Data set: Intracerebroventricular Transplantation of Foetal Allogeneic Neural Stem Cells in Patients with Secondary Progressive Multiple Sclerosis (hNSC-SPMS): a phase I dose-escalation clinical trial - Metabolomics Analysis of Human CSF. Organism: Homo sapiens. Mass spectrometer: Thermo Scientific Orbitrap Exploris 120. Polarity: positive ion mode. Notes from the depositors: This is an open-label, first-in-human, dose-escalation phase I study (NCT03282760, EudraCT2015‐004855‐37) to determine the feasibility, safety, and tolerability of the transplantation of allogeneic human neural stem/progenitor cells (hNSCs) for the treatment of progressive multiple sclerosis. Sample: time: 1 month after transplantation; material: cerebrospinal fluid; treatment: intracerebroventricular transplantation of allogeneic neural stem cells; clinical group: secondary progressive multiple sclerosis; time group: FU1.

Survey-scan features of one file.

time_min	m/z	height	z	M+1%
2.14	797.084	1.2e5	-	-
2.14	406.338	1.1e5	-	-
2.14	258.279	1.1e5	-	-
2.14	197.154	9.3e4	-	-
2.14	112.520	7.2e4	-	-
2.14	187.126	5.0e4	-	-
2.15	110.522	7.4e5	-	-
2.15	356.294	2.5e5	-	-
2.15	771.574	1.9e5	-	-
2.15	99.512	1.6e5	-	-
2.15	781.054	1.6e5	-	-
2.15	741.196	1.4e5	-	-
2.15	336.278	1.2e5	2	50
2.15	398.341	8.8e4	-	-
2.15	449.079	8.5e4	-	-
2.15	89.008	7.6e4	-	-
2.15	163.991	7.0e4	-	-
2.15	780.229	5.9e4	-	-
2.15	99.011	5.4e4	-	-
2.15	277.201	5.0e4	-	-
2.15	91.505	4.7e4	-	-
2.15	489.071	3.4e5	1	38
2.15	431.068	2.8e5	-	-
2.15	118.528	2.7e5	-	-
2.15	99.014	2.6e5	-	-
2.15	407.346	7.1e4	-	-
2.15	155.994	6.7e4	-	-
2.15	211.132	6.5e4	-	-
2.15	433.065	5.3e4	-	-
2.15	131.962	5.2e4	-	-
2.16	105.954	4.7e5	-	-
2.16	75.100	6.8e4	-	-
2.16	524.371	5.5e4	-	-
2.16	561.129	5.4e4	-	-
2.16	225.149	6.1e5	-	-
2.16	130.533	3.0e5	-	-
2.16	165.139	1.9e5	-	-
2.16	110.521	1.8e5	-	-
2.16	779.231	1.2e5	-	-
2.16	68.994	1.0e5	-	-
2.16	797.203	4.9e4	-	-
2.16	111.117	7.4e5	-	-
2.16	173.165	6.4e5	-	-
2.16	782.062	4.2e5	-	-
2.16	311.185	3.8e5	-	-
2.16	329.005	3.7e5	-	-
2.16	794.062	3.4e5	2	121
2.16	327.008	3.4e5	-	-
2.16	176.107	2.3e5	-	-
2.16	357.302	1.0e5	-	-
2.16	820.077	8.9e4	1	55
2.16	406.840	7.7e4	-	-
2.16	183.988	7.1e4	-	-
2.16	798.093	6.3e4	-	-
2.16	428.269	5.5e4	-	-
2.16	669.156	4.9e4	-	-
2.17	770.568	3.4e5	2	68
2.17	792.552	2.4e5	2	95
2.17	806.061	2.1e5	-	-
2.17	784.077	1.9e5	1	45
2.17	807.069	1.8e5	-	-
2.17	808.077	1.6e5	1	66
2.17	805.054	1.5e5	-	-
2.17	90.008	1.2e5	-	-
2.17	704.194	1.0e5	-	-
2.17	780.191	6.8e4	-	-
2.17	209.154	3.9e5	-	-
2.17	769.560	3.0e5	2	62
2.17	781.189	2.6e5	1	73
2.17	352.793	1.2e5	-	-
2.17	818.061	7.2e4	-	-
2.17	772.076	6.5e4	-	-
2.17	484.116	6.1e4	-	-
2.17	709.149	4.8e4	-	-
2.18	821.589	6.5e4	-	-
2.18	119.084	5.5e5	-	-
2.18	235.130	2.1e5	-	-
2.18	613.850	2.0e5	-	-
2.18	743.194	7.9e4	-	-
2.18	365.800	5.1e4	-	-
2.19	373.081	7.4e5	1	23
2.19	295.118	6.6e5	-	-
2.19	299.149	5.5e5	-	-
2.19	356.069	5.2e5	1	7
2.19	276.096	5.0e5	-	-
2.19	453.168	4.1e5	-	-
2.19	165.076	2.9e5	-	-
2.19	505.181	2.3e5	-	-
2.19	494.254	2.0e5	-	-
2.19	515.136	1.6e5	-	-
2.19	625.850	1.1e5	2	100
2.19	357.067	4.7e5	1	18
2.19	271.188	3.3e5	-	-
2.19	266.139	3.0e5	-	-
2.19	243.522	2.2e5	-	-
2.19	391.091	1.8e5	-	-
2.19	223.009	1.7e5	-	-
2.19	397.835	7.2e4	-	-
2.19	299.062	7.2e4	-	-
2.19	445.011	7.0e4	-	-
2.19	211.169	6.7e4	-	-
2.19	610.185	4.8e4	-	-
2.20	295.190	5.0e5	-	-
2.20	393.330	7.4e4	-	-
2.20	84.081	4.9e4	-	-
2.20	105.954	4.5e5	-	-
2.20	83.060	2.1e5	-	-
2.20	793.054	1.6e5	-	-
2.20	172.170	1.1e5	-	-
2.20	122.970	5.7e4	-	-
2.20	227.201	5.6e4	-	-
2.20	478.330	5.1e4	-	-
2.20	330.337	5.1e4	-	-
2.20	428.269	5.1e4	-	-
2.20	116.053	7.6e5	-	-
2.20	185.136	6.0e5	-	-
2.20	167.125	3.2e5	-	-
2.20	183.988	7.2e4	-	-
2.20	131.962	5.4e4	-	-
2.20	408.759	5.0e4	-	-
2.20	811.038	4.7e4	-	-
2.21	298.347	5.6e5	1	23
2.21	87.092	8.7e4	-	-
2.21	327.214	6.9e4	-	-
2.21	433.265	5.4e4	-	-
2.21	286.311	4.9e4	-	-
2.21	355.285	4.9e4	-	-
2.21	819.574	1.2e5	-	-
2.21	431.250	1.1e5	1	45
2.21	413.287	1.1e5	-	-
2.21	818.061	6.8e4	-	-
2.21	800.046	6.5e4	-	-
2.21	798.031	6.4e4	-	-
2.21	809.531	5.5e4	-	-
2.22	188.092	7.7e5	1	6
2.22	114.074	5.6e5	-	-
2.22	167.055	2.5e5	-	-
2.22	149.045	1.8e5	-	-
2.22	190.071	1.1e5	-	-
2.22	189.092	6.7e4	-	-
2.22	201.185	5.7e4	-	-
2.22	522.356	4.7e4	-	-
2.22	137.133	1.0e5	-	-
2.22	305.172	5.7e4	-	-
2.23	812.553	7.9e4	-	-
2.24	329.269	8.9e4	-	-
2.24	212.201	2.3e5	-	-
2.24	369.261	5.6e4	-	-
2.24	89.008	4.9e4	-	-
2.25	105.954	4.0e5	-	-
2.25	124.087	4.0e5	-	-
2.25	371.327	6.4e4	-	-
2.25	113.071	4.7e5	-	-
2.25	83.060	2.2e5	-	-
2.25	505.087	1.3e5	1	34
2.25	281.138	1.2e5	-	-
2.25	772.076	6.4e4	-	-
2.25	810.092	6.1e4	-	-
2.26	563.791	9.1e4	-	-
2.26	799.544	8.5e4	1	72
2.26	817.593	5.9e4	-	-
2.26	824.047	5.8e4	-	-
2.26	810.537	5.6e4	-	-
2.26	811.543	5.5e4	2	97
2.26	337.075	8.0e5	-	-
2.26	298.082	6.9e5	1	9
2.26	224.063	6.1e5	-	-
2.26	299.079	5.1e5	-	-
2.26	299.062	5.0e5	-	-
2.26	281.051	2.5e5	-	-
2.26	322.078	2.1e5	-	-
2.26	332.120	1.6e5	-	-
2.26	369.012	1.4e5	-	-
2.26	180.990	1.3e5	-	-
2.26	315.093	1.2e5	-	-
2.26	338.074	1.2e5	-	-
2.26	797.529	8.5e4	-	-
2.26	786.538	8.3e4	2	57
2.26	339.072	8.2e4	-	-
2.26	301.059	7.8e4	-	-
2.26	138.995	7.4e4	-	-
2.26	833.652	5.1e4	-	-
2.27	236.110	5.1e5	-	-
2.27	327.253	9.2e4	-	-
2.27	329.230	6.7e4	-	-
2.27	252.120	4.9e4	-	-
2.27	367.246	1.7e5	1	24
2.27	179.154	1.5e5	-	-
2.27	433.047	8.6e4	-	-
2.27	402.358	5.3e4	-	-
2.28	90.008	9.2e4	-	-
2.28	132.531	5.7e4	-	-
2.28	415.037	4.7e4	-	-
2.28	113.071	6.5e5	-	-
2.28	83.060	3.0e5	-	-
2.28	299.258	1.6e5	-	-
2.28	281.248	1.1e5	-	-
2.28	277.177	7.1e4	-	-
2.28	237.185	5.6e4	-	-
2.29	124.087	4.7e5	-	-
